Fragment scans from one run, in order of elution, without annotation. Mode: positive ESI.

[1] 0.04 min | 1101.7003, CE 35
485.3391 15
486.2294 10
607.2280 11
647.2538 20
665.2635 100
666.3518 29
892.3530 19
1043.4449 39
1083.5006 22
1084.7229 10

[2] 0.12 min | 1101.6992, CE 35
485.2701 14
486.2614 11
607.2900 9
647.2971 21
665.2354 100
666.3019 14
892.4159 13
1043.3916 38
1083.5546 26
1084.6132 9

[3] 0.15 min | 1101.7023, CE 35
485.3002 13
486.2323 9
607.3002 9
647.2648 21
665.2378 100
666.2805 8
892.3065 15
1043.4222 37
1083.6144 22
1084.6881 8

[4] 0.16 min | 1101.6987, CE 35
485.2784 12
486.2608 8
607.1959 8
647.2025 20
665.2311 100
666.3328 24
892.3772 12
1043.4415 37
1083.6431 24
1084.6312 12

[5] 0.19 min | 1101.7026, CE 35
485.1454 16
536.1268 13
632.3718 13
647.3635 16
665.1802 100
666.2405 31
892.0040 14
1043.3274 33
1044.3508 20
1083.7468 33

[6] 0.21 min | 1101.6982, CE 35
485.3438 12
486.2703 8
607.3177 10
647.2908 20
665.2771 100
834.2916 5
891.4117 5
892.3479 13
1043.4064 39
1083.5846 26

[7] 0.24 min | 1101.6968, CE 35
485.3252 13
486.2523 8
607.3030 10
647.2690 20
665.2223 100
891.4222 6
892.3441 15
1043.4386 39
1083.5941 25
1084.5956 6

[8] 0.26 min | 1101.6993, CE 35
339.2566 5
485.3287 12
486.2905 8
607.3501 10
647.3134 20
665.2618 100
891.5300 6
892.3986 13
1043.3866 40
1083.5439 26

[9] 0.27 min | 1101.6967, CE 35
339.3382 5
485.3350 12
486.3032 7
607.3348 10
647.3104 21
665.2727 100
891.5486 7
892.3663 11
1043.4425 37
1083.5850 24

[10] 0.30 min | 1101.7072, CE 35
485.3831 12
486.2412 13
607.2552 9
647.2783 24
665.2588 100
666.3301 26
892.4020 12
1043.4373 35
1083.5350 27
1084.5906 13

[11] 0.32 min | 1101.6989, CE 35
485.3027 7
486.3109 8
607.1359 11
647.2792 19
665.3113 100
666.3214 14
745.4025 8
892.5387 12
1043.5782 17
1083.4899 13

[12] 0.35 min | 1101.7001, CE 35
485.2573 10
486.3223 10
647.3175 17
665.2494 100
666.2734 25
892.3508 13
1043.3987 33
1044.4514 9
1083.6447 20
1084.6497 14

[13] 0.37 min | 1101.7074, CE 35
339.2051 5
485.2979 13
486.2725 8
607.3705 9
647.3537 20
665.3261 100
891.6498 7
892.4249 12
1043.3992 39
1083.5222 25

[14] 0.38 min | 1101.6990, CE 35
339.1835 5
485.3625 12
486.2723 8
607.3550 9
647.3280 21
665.2756 100
891.3867 5
892.3629 15
1043.4424 41
1083.6377 24

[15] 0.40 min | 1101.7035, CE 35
485.2658 13
486.1810 9
607.2548 10
647.2757 19
665.2490 100
666.3447 28
892.3541 12
1043.4585 34
1083.5837 25
1084.5609 12

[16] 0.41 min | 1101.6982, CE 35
485.3290 11
486.2723 8
607.3723 9
632.3754 5
647.3375 19
665.2664 100
891.5552 7
892.3798 13
1043.4023 39
1083.5560 26

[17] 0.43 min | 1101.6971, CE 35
485.2483 12
486.3064 9
607.2407 8
647.2646 18
665.2468 100
666.3650 21
892.3905 13
1043.3531 33
1044.4445 8
1083.6217 19

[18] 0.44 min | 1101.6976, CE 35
339.3203 5
485.3358 13
486.3218 8
607.3301 9
647.3398 19
665.2523 100
891.6317 7
892.4430 11
1043.4796 39
1083.5702 25

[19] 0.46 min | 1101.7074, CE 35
485.2784 14
486.2068 10
607.2767 10
647.2894 21
665.2845 100
666.3405 21
892.3925 15
1043.4045 33
1083.5050 26
1084.7255 9

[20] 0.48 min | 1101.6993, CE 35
485.3284 12
486.2382 11
607.2392 9
647.2546 22
665.2559 100
666.3036 23
892.4137 13
1043.3999 37
1083.6100 22
1084.6221 8

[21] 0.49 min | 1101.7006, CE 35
485.2819 13
486.1890 9
607.2151 10
647.2236 18
665.3091 100
666.2953 32
892.4871 14
1043.4177 31
1083.6406 24
1084.6704 9

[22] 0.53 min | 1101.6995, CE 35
485.2071 13
486.2025 9
607.3151 9
647.2653 20
665.2827 100
666.3134 26
892.3297 15
1043.4277 38
1083.4622 27
1084.4525 10

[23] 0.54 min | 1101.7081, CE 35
485.3089 12
486.3568 8
607.3271 9
647.3502 20
665.2529 100
666.3560 5
891.3613 5
892.3790 14
1043.4196 40
1083.6438 23

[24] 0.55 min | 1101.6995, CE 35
485.2745 11
486.2527 9
607.2822 11
647.3135 19
665.2847 100
666.3259 21
892.3713 13
1043.4078 36
1083.6406 21
1084.7139 9

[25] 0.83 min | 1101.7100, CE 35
485.2029 14
486.3052 8
607.2358 9
647.2857 22
665.2759 100
666.3640 22
892.3666 16
1043.3579 34
1083.5536 22
1084.5787 8

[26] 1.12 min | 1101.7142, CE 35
339.2285 13
607.1101 6
632.3188 4
647.1514 4
665.3921 100
666.4111 38
842.0533 25
892.3580 7
1043.3584 36
1044.2852 4

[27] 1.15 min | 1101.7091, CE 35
485.3249 12
486.2380 10
607.2758 9
647.2926 21
665.2607 100
666.2394 14
892.3541 16
1043.4244 38
1083.5427 26
1084.7233 9

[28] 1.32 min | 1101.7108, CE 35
485.2978 11
607.3018 7
647.2948 24
665.3079 100
666.2971 23
892.3568 14
1043.3844 36
1044.5450 9
1083.6022 25
1084.6915 12

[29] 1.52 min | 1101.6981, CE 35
485.2993 13
486.2607 8
607.3355 10
647.2651 20
665.3320 100
891.5724 6
892.3899 14
1043.3573 39
1083.5878 22
1084.7014 5

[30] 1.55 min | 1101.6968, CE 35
485.2268 12
486.2717 9
607.2504 9
647.2220 24
665.2730 100
666.3806 15
892.4144 11
1043.3904 38
1083.5851 27
1084.7567 9

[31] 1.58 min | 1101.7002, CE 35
485.2418 11
486.2316 9
607.1686 9
647.2031 21
665.2778 100
666.2538 14
892.3326 15
1043.3927 34
1083.5426 21
1084.6835 10

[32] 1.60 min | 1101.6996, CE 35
485.2440 12
486.1992 11
607.2793 9
647.2834 24
665.2511 100
666.2777 21
892.3253 16
1043.3621 38
1083.5251 22
1084.5054 10

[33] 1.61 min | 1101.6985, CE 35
357.1702 13
608.3418 10
618.8729 11
665.2858 100
666.0735 35
817.5645 9
892.2823 14
1043.0627 13
1044.5138 18
1083.6470 22

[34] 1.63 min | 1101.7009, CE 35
485.2362 11
486.2036 9
607.2401 10
647.2457 21
665.2443 100
666.2599 26
892.3693 18
1043.4585 31
1083.6517 21
1084.5389 14

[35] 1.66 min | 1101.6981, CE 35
485.2923 14
486.3477 8
607.2905 10
647.2744 19
665.2469 100
666.2574 18
892.3618 15
1043.4159 33
1083.6373 21
1084.6968 9

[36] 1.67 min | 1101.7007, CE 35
485.2786 14
486.3638 12
607.2461 9
647.2758 24
665.2265 100
666.3555 26
892.3562 13
1043.4791 34
1083.5771 25
1084.6313 13

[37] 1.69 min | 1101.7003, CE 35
485.2749 13
486.2777 13
647.2639 25
665.2792 100
666.3312 35
892.4403 9
1043.2626 31
1044.6942 8
1083.5000 18
1084.7206 20

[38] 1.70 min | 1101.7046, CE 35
485.3337 14
486.2796 10
607.2667 9
647.2613 22
665.3008 100
666.2209 11
892.3827 12
1043.3990 38
1083.5559 24
1084.6229 8

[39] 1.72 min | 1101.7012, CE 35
485.3997 12
486.3477 9
607.3757 11
647.3159 25
665.2396 100
666.2446 32
892.1173 16
1043.4291 40
1083.4598 19
1084.5974 14

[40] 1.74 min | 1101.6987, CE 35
485.2556 13
607.1857 9
647.2529 25
665.2491 100
666.3926 32
891.8271 11
1043.3971 29
1044.4241 7
1083.6171 26
1084.5468 10

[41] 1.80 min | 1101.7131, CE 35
485.3105 12
486.2823 7
607.3507 10
647.3566 20
665.2683 100
666.2940 5
892.3821 12
1043.4403 40
1083.5524 25
1084.6814 6

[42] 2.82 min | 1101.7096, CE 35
485.2209 10
607.1774 9
647.2151 21
665.2378 100
666.2848 24
892.3827 9
1043.3801 26
1044.4263 10
1083.4695 20
1084.5651 16

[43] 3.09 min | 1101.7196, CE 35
485.3347 12
486.2988 8
607.3185 9
647.3069 22
665.2451 100
891.6594 8
892.4297 12
1043.4189 38
1083.5972 26
1084.7087 5

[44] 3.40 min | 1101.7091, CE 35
485.1902 12
486.1949 8
607.3013 9
647.2389 26
665.2528 100
666.2941 28
892.3881 14
1043.4452 39
1083.5895 23
1084.6975 12

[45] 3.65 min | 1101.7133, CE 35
485.2318 12
486.1541 9
607.2314 8
647.2389 23
665.2719 100
666.2731 21
892.3757 13
1043.3505 39
1083.4948 23
1084.6353 11

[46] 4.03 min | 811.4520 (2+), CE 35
665.9379 8
679.8063 25
680.4875 21
722.6067 10
736.5593 100
737.5078 18
788.1204 14
801.7003 8
1164.5620 14
1165.5823 10

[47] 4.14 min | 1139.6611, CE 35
1010.4725 5
1054.5325 5
1081.0046 10
1081.6106 100
1082.5610 65
1083.6365 6
1111.7594 3
1121.5642 38
1122.6102 25

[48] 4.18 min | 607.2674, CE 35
363.2032 10
395.2296 100
396.2215 24
575.1642 3

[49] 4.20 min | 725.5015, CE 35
667.6041 43
679.0771 32
680.5734 100
681.6708 35
691.2761 53
701.7793 33
704.4603 29
705.2584 29
706.4736 30
714.7198 37

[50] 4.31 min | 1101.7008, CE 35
485.3503 12
486.3105 8
607.3944 9
647.3492 21
665.2854 100
666.2580 5
891.7068 5
892.4316 11
1043.3878 37
1083.5551 22

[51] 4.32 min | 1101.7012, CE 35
339.2267 5
485.3212 12
486.2782 7
607.3257 9
647.2644 20
665.3407 100
891.6793 5
892.4460 11
1043.3895 39
1083.5944 25

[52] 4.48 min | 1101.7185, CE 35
485.2098 13
486.2184 9
607.3545 7
647.2261 23
665.2928 100
666.3467 20
892.4188 15
1043.4133 34
1083.5409 24
1084.5553 11

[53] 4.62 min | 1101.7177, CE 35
485.3447 13
486.2640 8
607.3137 10
632.3549 5
647.3136 22
665.2894 100
891.6246 7
892.4248 12
1043.3636 40
1083.5669 26

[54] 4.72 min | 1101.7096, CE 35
485.2935 13
486.2497 9
607.2986 10
647.3135 19
665.2780 100
666.2485 11
892.2924 14
1043.4165 36
1083.5878 25
1084.5985 8

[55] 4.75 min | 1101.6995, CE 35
485.2315 11
607.4020 9
647.3459 17
665.2706 100
666.2838 37
892.3582 15
1043.4374 35
1044.5006 19
1083.6753 24
1084.7356 9

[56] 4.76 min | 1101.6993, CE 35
485.0721 24
486.2930 12
607.4615 9
665.2419 100
666.2421 45
667.2964 9
892.4263 25
1043.4574 36
1044.4598 9
1083.6317 20

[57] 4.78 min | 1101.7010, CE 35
339.3545 5
485.3494 13
486.2742 7
607.3646 9
647.3303 21
665.2787 100
891.3632 5
892.3530 14
1043.4188 38
1083.5897 24

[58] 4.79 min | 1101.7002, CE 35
485.1724 10
486.1237 10
607.3667 10
647.3314 18
665.2615 100
666.3244 29
892.3533 13
1043.3866 40
1083.4733 26
1084.6272 13

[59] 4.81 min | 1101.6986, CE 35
485.2527 14
607.2931 11
647.3156 19
665.2512 100
666.2615 29
892.3851 14
1043.4104 39
1044.4104 20
1083.5614 19
1084.5475 11

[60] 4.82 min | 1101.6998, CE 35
485.3329 11
486.2838 7
607.3484 10
647.3069 20
665.2906 100
834.4211 4
859.3549 4
892.3470 13
1043.4388 37
1083.5774 25

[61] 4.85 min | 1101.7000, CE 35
485.3798 11
486.2972 9
647.3171 19
665.3423 100
666.2926 29
892.4299 13
1043.4052 33
1044.4550 14
1083.5707 20
1084.6526 12

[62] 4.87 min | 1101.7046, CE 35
339.1851 5
485.2959 13
486.2381 7
607.3150 9
647.3247 21
665.3198 100
891.5109 7
892.3733 12
1043.4313 37
1083.5524 25

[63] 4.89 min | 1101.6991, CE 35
485.2898 11
647.2787 19
648.3271 12
665.2737 100
666.2333 35
892.4177 10
1043.4275 31
1044.3835 22
1083.5709 21
1084.5316 11

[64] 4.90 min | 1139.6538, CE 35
1010.3947 4
1053.6692 3
1081.5872 100
1082.5953 59
1083.7168 6
1121.6742 37
1122.6375 21

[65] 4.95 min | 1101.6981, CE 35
485.2491 17
607.2789 15
647.2402 25
665.2402 100
666.3065 42
892.3843 19
1043.4279 34
1044.4497 16
1083.5278 25
1084.6246 22

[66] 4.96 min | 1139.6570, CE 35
1010.5345 4
1053.5555 3
1081.6018 100
1082.5948 57
1121.6051 38
1122.5999 23

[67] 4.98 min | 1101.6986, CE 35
485.4247 11
607.4082 9
647.3781 20
665.3594 100
666.2864 28
892.4061 12
1043.4293 34
1044.4407 13
1083.5728 21
1084.5692 11

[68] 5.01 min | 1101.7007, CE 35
485.3434 12
486.3038 8
607.3419 9
647.3370 22
665.2893 100
859.2720 5
891.3568 5
892.3750 14
1043.3754 41
1083.5939 24

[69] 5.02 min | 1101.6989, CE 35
485.2982 12
486.2961 13
647.3088 21
665.2751 100
666.2680 35
892.3317 13
1043.4259 34
1044.4193 19
1083.5742 25
1084.5245 16

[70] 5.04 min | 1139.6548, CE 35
1010.4797 5
1053.5970 3
1081.5934 100
1082.5955 62
1083.6219 5
1111.6891 4
1121.6373 43
1122.6494 26

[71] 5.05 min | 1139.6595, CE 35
1010.4774 4
1053.5100 4
1054.6213 3
1081.6350 100
1082.5914 62
1083.6083 6
1092.0524 6
1111.4900 4
1121.6354 42
1122.6379 23

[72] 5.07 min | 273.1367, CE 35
174.8706 100
226.9371 6
229.0280 3
254.9004 10

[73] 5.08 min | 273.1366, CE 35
174.8952 100
226.9173 3

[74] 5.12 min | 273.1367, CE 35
174.9713 100
215.0775 3

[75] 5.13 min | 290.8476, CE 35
123.0162 3
206.8889 100

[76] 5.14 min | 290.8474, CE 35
206.8022 100

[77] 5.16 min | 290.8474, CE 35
123.0427 4
206.8791 100

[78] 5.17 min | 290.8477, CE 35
206.8456 100

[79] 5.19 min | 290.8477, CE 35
206.8514 100

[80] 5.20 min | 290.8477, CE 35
123.0751 3
206.8566 100

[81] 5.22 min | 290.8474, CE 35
206.8369 100

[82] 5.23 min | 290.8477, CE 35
123.0667 3
206.8609 100

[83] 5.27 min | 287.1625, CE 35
206.9487 7
208.9753 8
210.9757 8
212.8644 96
242.2106 11
247.9998 100
249.8995 98
251.0702 41
268.8306 50
269.9050 6

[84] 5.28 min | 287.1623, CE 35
104.0779 10
189.1054 11
207.0121 10
211.1771 9
212.9288 69
241.8530 12
247.9566 82
249.9744 100
251.0643 15
268.7922 57

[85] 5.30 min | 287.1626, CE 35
188.9531 12
206.8872 9
211.0649 7
212.9595 38
242.0784 19
244.0682 12
247.8672 100
249.9553 74
250.9988 8
268.9241 85

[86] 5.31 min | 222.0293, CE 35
163.0606 100
205.0863 3

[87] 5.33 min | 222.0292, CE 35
163.0932 100
205.0565 8

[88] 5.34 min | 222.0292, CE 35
162.9689 100
205.1500 7
207.1550 5

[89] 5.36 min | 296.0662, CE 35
223.1113 19
237.0938 100
238.0916 6
259.9141 34

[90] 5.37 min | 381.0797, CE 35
223.1022 4
247.0985 18
247.9693 50
274.0285 4
296.2310 4
311.8967 100
312.9641 16
313.9370 13
362.0306 5
364.0086 4

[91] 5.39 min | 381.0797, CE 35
234.9365 4
246.9983 13
247.9467 24
274.1569 5
311.9720 100
312.9871 14
314.0045 13
361.9469 4
364.0413 5

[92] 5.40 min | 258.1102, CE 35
159.1459 17
176.8273 7
184.1616 34
185.1711 8
199.1791 8
215.1481 7
223.0325 39
229.2130 8
239.0570 100
241.2821 17

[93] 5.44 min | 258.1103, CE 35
184.0385 16
185.0227 23
187.2162 14
199.2372 31
203.2520 31
215.1569 25
223.0396 58
239.1020 27
240.0736 100
241.1989 15

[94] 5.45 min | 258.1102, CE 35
124.8916 17
158.9362 25
184.0233 33
199.0681 8
203.2139 53
209.9813 12
211.1695 8
215.1798 22
223.1299 100
240.2728 43

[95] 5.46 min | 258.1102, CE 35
159.0417 100
184.2159 26
199.0685 24
203.1752 33
215.2748 26
223.1397 49
238.7691 26
240.0499 64
240.9148 31
245.0670 31

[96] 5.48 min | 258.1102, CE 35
86.0183 12
125.1138 14
159.0790 100
184.2121 12
185.2038 19
203.1393 19
215.1362 21
223.0919 49
240.0966 55
240.9734 21

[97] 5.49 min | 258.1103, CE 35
159.0770 100
185.1592 17
197.0217 15
198.9941 13
203.1653 41
215.1991 31
222.9894 40
239.0621 11
240.2227 35
241.1238 18

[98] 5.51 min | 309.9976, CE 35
202.0427 14
204.0858 23
244.0307 36
245.0027 21
246.0066 68
247.0601 18
267.9689 57
281.0493 14
281.9986 100
282.9828 12

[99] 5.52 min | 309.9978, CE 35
202.1427 16
204.0166 20
244.0401 38
245.0348 21
246.0334 63
247.0055 21
267.9920 61
281.1930 18
282.0285 100
283.0477 13

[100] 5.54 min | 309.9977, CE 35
202.0729 17
204.0224 21
244.0714 43
245.0336 21
246.0561 74
247.1153 20
267.9987 66
281.1405 20
282.0437 100
283.1018 12

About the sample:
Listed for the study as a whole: Arabidopsis thaliana, blank sample
Instrument: LTQ-FT (Thermo Fisher Scientific)
Sample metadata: ecotype: Col-0; tissue: leaf; organism: Arabidopsis thaliana; genotype: wild-type
Project: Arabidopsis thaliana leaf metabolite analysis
